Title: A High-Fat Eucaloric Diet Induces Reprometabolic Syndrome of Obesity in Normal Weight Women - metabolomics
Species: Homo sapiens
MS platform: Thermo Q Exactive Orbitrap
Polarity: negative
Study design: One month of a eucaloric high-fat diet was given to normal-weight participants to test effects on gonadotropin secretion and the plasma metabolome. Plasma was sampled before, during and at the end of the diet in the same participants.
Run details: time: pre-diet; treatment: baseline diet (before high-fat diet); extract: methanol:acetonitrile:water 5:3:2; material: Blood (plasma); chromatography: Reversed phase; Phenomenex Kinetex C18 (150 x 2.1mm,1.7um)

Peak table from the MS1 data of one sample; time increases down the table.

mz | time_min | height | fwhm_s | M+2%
355.136 | 0.64 | 7.3e4 | 2 | -
97.028 | 0.64 | 7.3e4 | 3 | -
265.021 | 0.64 | 7.1e4 | 2 | -
168.066 | 0.64 | 7.1e4 | 1 | -
207.050 | 0.64 | 6.8e4 | 1 | -
249.021 | 0.64 | 6.5e4 | 2 | -
255.072 | 0.64 | 6.4e4 | 2 | -
341.109 | 0.64 | 5.6e4 | 2 | -
156.027 | 0.64 | 5.5e4 | 2 | -
261.979 | 0.64 | 5.3e4 | 4 | -
430.063 | 0.64 | 5.1e4 | 2 | -
282.083 | 0.64 | 5.1e4 | 1 | -
210.065 | 0.64 | 5.0e4 | 1 | -
186.038 | 0.64 | 4.3e4 | 3 | -
107.034 | 0.64 | 3.9e4 | 2 | -
242.052 | 0.64 | 3.8e4 | 2 | -
256.091 | 0.64 | 3.8e4 | 3 | -
509.094 | 0.64 | 3.6e4 | 6 | -
201.051 | 0.64 | 3.4e4 | 3 | -
147.040 | 0.64 | 3.3e4 | 3 | -
550.047 | 0.64 | 3.3e4 | 5 | -
512.046 | 0.64 | 3.2e4 | 2 | -
76.002 | 0.64 | 3.1e4 | 4 | -
139.014 | 0.64 | 2.8e4 | 3 | -
102.055 | 0.65 | 3.2e5 | 2 | -
99.007 | 0.65 | 2.0e5 | 2 | -
358.115 | 0.65 | 1.9e5 | 1 | -
282.120 | 0.65 | 1.3e5 | 1 | -
344.075 | 0.65 | 1.3e5 | 2 | -
151.060 | 0.65 | 1.3e5 | 2 | -
222.061 | 0.65 | 1.2e5 | 1 | -
226.057 | 0.65 | 1.1e5 | 2 | -
144.065 | 0.65 | 1.1e5 | 3 | -
99.044 | 0.65 | 1.0e5 | 2 | -
217.047 | 0.65 | 7.3e4 | 2 | -
321.081 | 0.65 | 6.2e4 | 3 | -
296.099 | 0.65 | 6.0e4 | 2 | -
247.043 | 0.65 | 5.3e4 | 2 | -
253.056 | 0.65 | 5.0e4 | 2 | -
296.992 | 0.65 | 4.9e4 | 1 | -
296.110 | 0.65 | 4.6e4 | 1 | -
219.045 | 0.65 | 3.2e4 | 1 | -
381.102 | 0.66 | 9.1e4 | 3 | -
200.054 | 0.66 | 2.9e4 | 3 | -
306.167 | 0.66 | 1.5e5 | 1 | -
366.109 | 0.66 | 1.1e5 | 2 | -
340.161 | 0.66 | 1.0e5 | 1 | -
153.016 | 0.66 | 1.0e5 | 5 | -
201.038 | 0.66 | 7.8e4 | 5 | -
162.076 | 0.66 | 4.8e4 | 2 | -
139.000 | 0.66 | 3.8e4 | 4 | -
382.979 | 0.66 | 3.0e4 | 10 | -
220.119 | 0.67 | 2.9e5 | 2 | -
196.074 | 0.67 | 1.3e5 | 2 | -
199.037 | 0.67 | 1.2e5 | 1 | -
142.050 | 0.67 | 7.8e4 | 2 | -
222.098 | 0.67 | 7.7e4 | 2 | -
205.052 | 0.67 | 4.7e4 | 3 | -
89.026 | 0.67 | 4.6e4 | 4 | -
171.946 | 0.67 | 3.9e4 | 5 | -
227.103 | 0.67 | 2.3e4 | 1 | -
146.081 | 0.67 | 3.5e5 | 2 | -
173.092 | 0.67 | 2.7e5 | 2 | -
151.025 | 0.67 | 2.3e5 | 2 | -
134.027 | 0.67 | 2.2e5 | 2 | -
137.023 | 0.67 | 1.9e5 | 2 | -
91.054 | 0.67 | 5.0e4 | 2 | -
93.033 | 0.67 | 4.2e4 | 2 | -
197.067 | 0.68 | 3.0e5 | 1 | -
279.039 | 0.68 | 1.9e5 | 2 | -
310.151 | 0.68 | 1.7e5 | 2 | -
157.086 | 0.68 | 1.2e5 | 2 | -
328.108 | 0.68 | 1.0e5 | 1 | -
140.009 | 0.68 | 9.8e4 | 2 | -
289.068 | 0.68 | 8.4e4 | 1 | -
198.075 | 0.68 | 8.0e4 | 2 | -
117.067 | 0.68 | 6.8e4 | 1 | -
202.048 | 0.68 | 6.4e4 | 3 | -
403.069 | 0.68 | 5.3e4 | 1 | -
238.025 | 0.68 | 5.1e4 | 1 | -
248.054 | 0.68 | 4.8e4 | 1 | -
334.126 | 0.68 | 4.7e4 | 2 | -
145.086 | 0.68 | 4.7e4 | 1 | -
150.038 | 0.68 | 4.1e4 | 1 | -
353.996 | 0.68 | 2.2e4 | 5 | -
165.041 | 0.69 | 2.5e5 | 2 | -
100.932 | 0.69 | 2.2e5 | 3 | -
171.102 | 0.69 | 1.2e5 | 2 | -
159.102 | 0.69 | 1.1e5 | 1 | -
283.030 | 0.69 | 6.8e4 | 3 | -
237.015 | 0.69 | 5.2e4 | 5 | -
134.046 | 0.69 | 5.0e4 | 4 | -
93.000 | 0.69 | 3.7e4 | 3 | -
221.081 | 0.69 | 3.6e4 | 1 | -
155.070 | 0.69 | 3.1e4 | 4 | -
128.971 | 0.69 | 2.9e4 | 3 | -
176.993 | 0.69 | 2.9e4 | 3 | -
149.060 | 0.69 | 2.7e4 | 2 | -
131.943 | 0.69 | 2.5e4 | 4 | -
125.071 | 0.69 | 2.4e4 | 5 | -
215.009 | 0.69 | 2.3e4 | 47 | -
67.029 | 0.69 | 2.1e4 | 7 | -
156.022 | 0.69 | 5.6e4 | 5 | -
441.059 | 0.69 | 2.4e4 | 5 | -
130.943 | 0.70 | 2.6e5 | 4 | -
321.966 | 0.70 | 1.7e5 | 4 | -
403.925 | 0.70 | 4.5e4 | 8 | -
161.099 | 0.70 | 3.6e4 | 5 | -
142.995 | 0.70 | 3.4e4 | 5 | -
144.915 | 0.70 | 2.9e4 | 5 | -
133.040 | 0.70 | 2.7e4 | 7 | -
141.055 | 0.70 | 2.4e4 | 4 | -
285.973 | 0.70 | 2.3e4 | 4 | -
159.938 | 0.70 | 2.3e4 | 3 | -
350.996 | 0.70 | 2.1e4 | 3 | -
573.994 | 0.70 | 2.1e4 | 2 | -
162.066 | 0.70 | 2.1e4 | 3 | -
127.075 | 0.70 | 2.0e4 | 6 | -
132.945 | 0.70 | 1.9e4 | 6 | -
145.051 | 0.70 | 1.9e4 | 6 | -
209.030 | 0.70 | 1.7e4 | 3 | -
174.076 | 0.70 | 1.7e4 | 6 | -
245.028 | 0.70 | 1.6e4 | 2 | -
255.233 | 0.70 | 1.5e4 | 45 | -
143.914 | 0.70 | 2.3e5 | 5 | -
381.978 | 0.70 | 2.1e5 | 10 | -
331.995 | 0.70 | 1.7e5 | 9 | -
150.888 | 0.70 | 8.7e4 | 7 | -
116.971 | 0.70 | 8.2e4 | 4 | -
160.935 | 0.70 | 7.8e4 | 4 | -
171.047 | 0.70 | 7.6e4 | 3 | -
92.927 | 0.70 | 6.7e4 | 5 | -
94.924 | 0.70 | 5.8e4 | 5 | -
212.020 | 0.70 | 4.6e4 | 6 | -
323.963 | 0.70 | 4.4e4 | 4 | -
118.968 | 0.70 | 3.8e4 | 3 | -
129.066 | 0.70 | 3.7e4 | 7 | -
294.994 | 0.70 | 3.6e4 | 5 | -
121.030 | 0.70 | 3.5e4 | 4 | -
118.898 | 0.70 | 3.5e4 | 7 | -
154.927 | 0.70 | 3.4e4 | 5 | -
325.982 | 0.70 | 2.8e4 | 5 | -
174.886 | 0.70 | 2.7e4 | 18 | -
383.988 | 0.70 | 2.6e4 | 6 | -
330.034 | 0.70 | 2.4e4 | 5 | -
96.055 | 0.70 | 2.0e4 | 8 | -
178.972 | 0.70 | 1.8e4 | 4 | -
383.956 | 0.70 | 1.8e4 | 3 | -
350.003 | 0.70 | 1.8e4 | 6 | -
361.959 | 0.70 | 1.7e4 | 2 | -
138.986 | 0.71 | 3.3e4 | 5 | -
117.003 | 0.71 | 1.8e4 | 5 | -
161.011 | 0.71 | 1.6e4 | 2 | -
187.009 | 0.72 | 2.9e4 | 6 | -
108.995 | 0.72 | 3.6e5 | 6 | -
74.960 | 0.72 | 5.5e4 | 9 | -
198.954 | 0.72 | 4.1e4 | 5 | -
88.976 | 0.72 | 2.2e4 | 4 | -
109.994 | 0.72 | 2.0e4 | 4 | -
110.992 | 0.72 | 1.5e4 | 3 | -
276.932 | 0.72 | 1.5e4 | 3 | -
197.957 | 0.72 | 1.2e4 | 2 | -
99.005 | 0.73 | 9.7e4 | 7 | -
148.988 | 0.73 | 5.9e4 | 6 | -
186.973 | 0.73 | 4.0e4 | 6 | -
115.006 | 0.73 | 2.1e4 | 25 | -
258.921 | 0.74 | 2.1e4 | 7 | -
172.993 | 0.74 | 1.7e4 | 3 | -
213.001 | 0.74 | 1.4e4 | 8 | -
83.032 | 0.74 | 1.3e4 | 7 | -
443.920 | 0.74 | 1.1e4 | 6 | -
217.854 | 0.75 | 2.5e4 | 6 | -
96.976 | 0.76 | 1.3e5 | 5 | -
216.853 | 0.76 | 1.0e5 | 13 | -
176.043 | 0.76 | 8.7e4 | 9 | -
196.910 | 0.76 | 2.2e4 | 5 | -
168.910 | 0.76 | 2.1e4 | 22 | -
118.950 | 0.76 | 2.1e4 | 6 | -
273.891 | 0.76 | 2.0e4 | 6 | -
213.879 | 0.76 | 1.8e4 | 5 | -
210.921 | 0.76 | 1.8e4 | 26 | -
180.965 | 0.76 | 1.6e4 | 8 | -
138.969 | 0.76 | 1.6e4 | 7 | -
138.889 | 0.76 | 1.4e4 | 19 | -
141.091 | 0.76 | 1.2e4 | 21 | -
122.032 | 0.76 | 1.2e4 | 21 | -
214.859 | 0.76 | 1.1e4 | 8 | -
114.038 | 0.76 | 1.1e4 | 4 | -
188.971 | 0.76 | 9.9e3 | 2 | -
76.968 | 0.76 | 2.3e5 | 44 | -
132.922 | 0.76 | 1.6e5 | 16 | -
85.039 | 0.76 | 1.5e5 | 10 | -
192.911 | 0.76 | 7.9e4 | 13 | -
196.902 | 0.76 | 4.6e4 | 12 | -
316.890 | 0.76 | 2.7e4 | 7 | -
222.976 | 0.76 | 2.3e4 | 15 | -
369.983 | 0.76 | 2.1e4 | 11 | -
210.900 | 0.76 | 2.1e4 | 9 | -
152.970 | 0.76 | 2.0e4 | 7 | -
133.922 | 0.76 | 2.0e4 | 11 | -
